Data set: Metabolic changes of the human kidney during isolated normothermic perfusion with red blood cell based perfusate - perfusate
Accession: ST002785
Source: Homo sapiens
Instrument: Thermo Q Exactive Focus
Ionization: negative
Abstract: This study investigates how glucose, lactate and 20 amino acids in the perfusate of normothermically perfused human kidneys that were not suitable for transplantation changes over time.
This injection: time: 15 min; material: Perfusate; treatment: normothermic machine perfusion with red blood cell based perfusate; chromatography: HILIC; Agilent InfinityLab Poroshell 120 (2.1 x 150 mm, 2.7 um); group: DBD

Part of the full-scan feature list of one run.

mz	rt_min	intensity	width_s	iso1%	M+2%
125.900	1.59	7.7e4	10	-	-
169.025	1.59	3.6e4	12	-	-
159.869	1.59	1.1e5	16	-	-
113.022	1.59	1.0e5	16	-	-
145.098	1.59	3.8e4	8	-	-
171.831	1.59	3.5e4	4	-	-
368.081	1.60	1.6e5	15	-	-
156.998	1.60	6.4e4	11	-	-
181.917	1.60	5.9e4	10	-	-
185.996	1.60	3.6e4	16	-	-
180.957	1.60	3.4e4	5	-	-
164.056	1.61	6.6e4	17	-	-
147.946	1.61	5.0e4	11	-	-
234.976	1.62	2.4e5	19	-	-
332.083	1.62	1.1e5	21	-	-
154.947	1.62	4.3e4	15	-	-
254.961	1.62	3.8e4	14	-	-
243.135	1.62	3.3e4	18	-	-
235.953	1.62	5.6e4	14	-	-
203.819	1.62	4.1e4	10	-	-
220.873	1.62	3.2e4	2	-	-
130.087	1.63	1.2e5	23	-	-
201.821	1.63	1.2e5	12	-	-
85.029	1.63	6.4e4	20	-	-
158.090	1.63	5.1e4	12	-	-
309.155	1.63	4.0e4	5	-	-
156.991	1.63	2.4e5	23	-	-
199.823	1.63	1.0e5	8	-	-
146.025	1.63	4.6e4	18	-	-
187.061	1.63	4.3e4	10	-	-
399.347	1.63	3.6e4	4	-	-
137.036	1.64	1.0e5	18	-	-
142.918	1.64	6.9e4	21	-	-
105.019	1.64	6.7e4	27	-	-
143.021	1.64	5.6e4	18	-	-
226.114	1.64	5.6e4	7	-	-
222.764	1.64	4.7e4	8	-	-
219.875	1.64	4.0e4	4	-	-
131.061	1.64	3.3e4	1	-	-
180.999	1.64	5.4e4	13	-	-
241.084	1.64	3.7e4	5	-	-
344.028	1.64	3.6e4	5	-	-
119.069	1.64	3.5e4	16	-	-
448.064	1.64	3.2e4	8	-	-
143.153	1.65	2.3e5	4	-	-
215.092	1.65	4.6e4	13	-	-
125.097	1.65	4.2e4	8	-	-
101.981	1.65	4.0e4	15	-	-
214.047	1.65	4.0e4	3	-	-
144.045	1.65	3.3e4	12	-	-
244.897	1.65	8.4e4	11	-	-
244.080	1.65	4.2e4	5	-	-
253.144	1.65	3.8e4	6	-	-
180.078	1.65	3.2e4	7	-	-
103.040	1.66	1.3e5	21	-	-
140.919	1.66	6.9e4	17	-	-
169.849	1.66	3.7e4	11	-	-
143.063	1.67	2.1e5	6	-	-
142.095	1.67	2.0e5	9	-	-
113.097	1.67	1.8e5	8	-	-
319.212	1.67	1.7e5	5	22	-
295.100	1.67	9.6e4	6	-	-
311.222	1.67	6.1e4	5	-	-
168.999	1.67	5.7e4	8	-	-
241.105	1.68	2.6e5	8	11	-
268.031	1.68	8.1e4	9	-	-
446.188	1.68	7.2e4	7	-	-
255.090	1.68	5.1e4	8	-	-
160.914	1.68	4.5e4	13	-	-
83.025	1.68	4.2e4	14	-	-
300.094	1.68	3.8e4	17	-	-
139.113	1.68	3.6e4	6	-	-
243.085	1.68	3.4e4	3	-	-
242.176	1.68	1.6e5	9	17	-
201.113	1.68	8.3e4	9	-	-
220.008	1.68	3.3e4	4	-	-
201.149	1.68	3.2e4	10	-	-
178.815	1.69	2.3e5	20	-	-
101.024	1.69	1.1e5	22	-	-
180.813	1.69	1.0e5	19	-	-
254.015	1.69	7.3e4	7	-	-
127.040	1.69	4.1e4	17	-	-
226.801	1.69	3.7e4	13	-	-
197.031	1.69	3.4e4	7	-	-
143.991	1.69	3.8e4	9	-	-
262.005	1.69	3.2e4	7	-	-
176.817	1.71	1.4e5	21	-	-
360.115	1.71	1.0e5	17	-	-
217.878	1.71	8.9e4	13	-	-
119.000	1.71	3.7e4	17	-	-
111.000	1.71	3.6e4	16	-	-
127.001	1.71	1.9e5	19	-	-
181.009	1.71	6.3e4	14	-	-
243.124	1.71	3.2e4	7	-	-
89.024	1.72	3.1e5	32	-	-
162.982	1.72	5.6e4	24	-	-
145.087	1.72	4.0e4	9	-	-
223.019	1.73	5.3e4	14	-	-
159.157	1.73	5.3e4	2	-	-
219.875	1.74	3.4e4	8	-	-
171.831	1.75	7.4e4	12	-	-
169.834	1.75	1.3e5	11	-	-
190.859	1.75	1.3e5	9	-	-
214.021	1.75	5.4e4	30	-	-
115.004	1.76	2.6e5	21	-	-
192.856	1.76	9.2e4	9	-	-
215.781	1.77	4.2e4	7	-	-
148.970	1.77	4.0e4	18	-	-
220.873	1.78	1.3e5	7	-	-
92.034	1.78	7.9e4	30	-	-
344.037	1.78	5.2e4	10	-	-
125.900	1.78	6.1e4	8	-	-
135.047	1.78	5.8e4	16	-	-
163.008	1.78	4.1e4	23	-	-
249.892	1.78	3.5e4	4	-	-
260.829	1.79	6.1e4	5	-	-
262.827	1.79	5.7e4	6	-	-
292.115	1.79	4.6e4	10	-	-
162.913	1.79	4.3e4	29	-	-
164.035	1.79	3.3e4	13	-	-
249.997	1.79	3.3e4	7	-	-
209.949	1.79	3.3e4	6	-	-
129.019	1.79	2.4e5	24	-	-
169.017	1.79	2.4e5	27	-	-
229.119	1.79	5.8e4	17	-	-
191.107	1.79	4.0e4	26	-	-
211.786	1.79	3.7e4	10	-	-
150.056	1.80	9.7e4	16	-	-
181.087	1.80	4.5e4	4	-	-
143.153	1.81	2.7e5	2	-	-
143.061	1.81	2.6e5	3	9	-
287.222	1.81	1.1e5	2	-	-
189.113	1.81	9.6e4	6	-	-
416.156	1.81	7.0e4	5	-	-
143.144	1.81	4.0e4	4	-	-
146.115	1.81	3.9e4	5	-	-
168.019	1.81	3.2e4	7	-	-
213.784	1.81	6.2e4	8	-	-
226.114	1.81	5.7e4	3	-	-
211.095	1.81	4.3e4	5	-	-
350.076	1.81	3.5e4	14	-	-
143.868	1.81	3.4e4	9	-	-
130.992	1.81	3.3e4	11	-	-
195.851	1.81	3.2e4	8	-	-
143.154	1.82	2.1e5	6	-	-
193.854	1.82	1.4e5	8	-	-
319.212	1.82	1.0e5	3	-	-
159.049	1.82	7.8e4	7	-	-
233.810	1.82	7.5e4	9	-	-
159.157	1.82	7.0e4	7	-	-
237.804	1.82	5.5e4	5	-	-
136.899	1.82	4.3e4	3	-	-
163.076	1.82	3.5e4	12	-	-
379.002	1.82	3.3e4	12	-	-
143.062	1.82	1.9e5	5	12	-
178.844	1.82	1.8e5	9	13	102
167.836	1.82	1.2e5	12	-	-
235.809	1.82	1.0e5	8	-	-
208.921	1.85	5.5e4	7	-	-
215.138	1.85	4.3e4	25	-	-
96.986	1.86	7.7e4	53	-	-
208.789	1.86	5.1e4	7	-	-
194.093	1.86	4.7e4	27	-	-
319.152	1.86	4.6e4	27	-	-
192.078	1.88	3.7e4	15	-	-
137.892	1.88	2.3e5	8	-	-
235.120	1.88	5.2e4	20	-	-
180.078	1.88	5.0e4	17	-	-
161.071	1.88	4.0e4	20	-	-
134.080	1.88	3.6e4	13	-	-
161.109	1.89	8.8e4	20	-	-
150.075	1.89	4.4e4	13	-	-
137.072	1.89	4.1e4	26	-	-
153.868	1.90	6.1e4	6	-	-
155.866	1.91	3.7e4	6	-	-
151.043	1.92	1.3e5	21	-	-
156.999	1.92	5.3e4	9	-	-
152.939	1.93	7.6e4	7	-	-
214.859	1.93	4.3e4	11	-	-
132.923	1.93	2.3e5	8	-	-
131.944	1.93	1.2e5	6	-	-
336.070	1.93	8.5e4	8	-	-
217.854	1.93	7.8e4	12	-	-
232.979	1.93	7.3e4	5	-	-
407.033	1.93	7.2e4	17	-	-
136.991	1.93	4.9e4	6	-	-
186.973	1.93	4.5e4	4	-	-
173.957	1.93	4.1e4	6	-	-
404.014	1.94	1.5e5	7	-	-
201.906	1.94	1.4e5	9	-	-
176.983	1.94	1.1e5	5	-	-
166.022	1.94	1.0e5	19	-	-
299.201	1.94	4.5e4	5	-	-
227.997	1.94	4.2e4	4	-	-
74.962	1.94	3.3e4	6	-	-
217.034	1.95	9.3e4	5	-	-
118.969	1.95	7.7e4	8	-	-
212.002	1.95	7.7e4	5	-	-
204.924	1.95	4.1e4	9	-	-
364.055	1.95	3.9e4	4	-	-
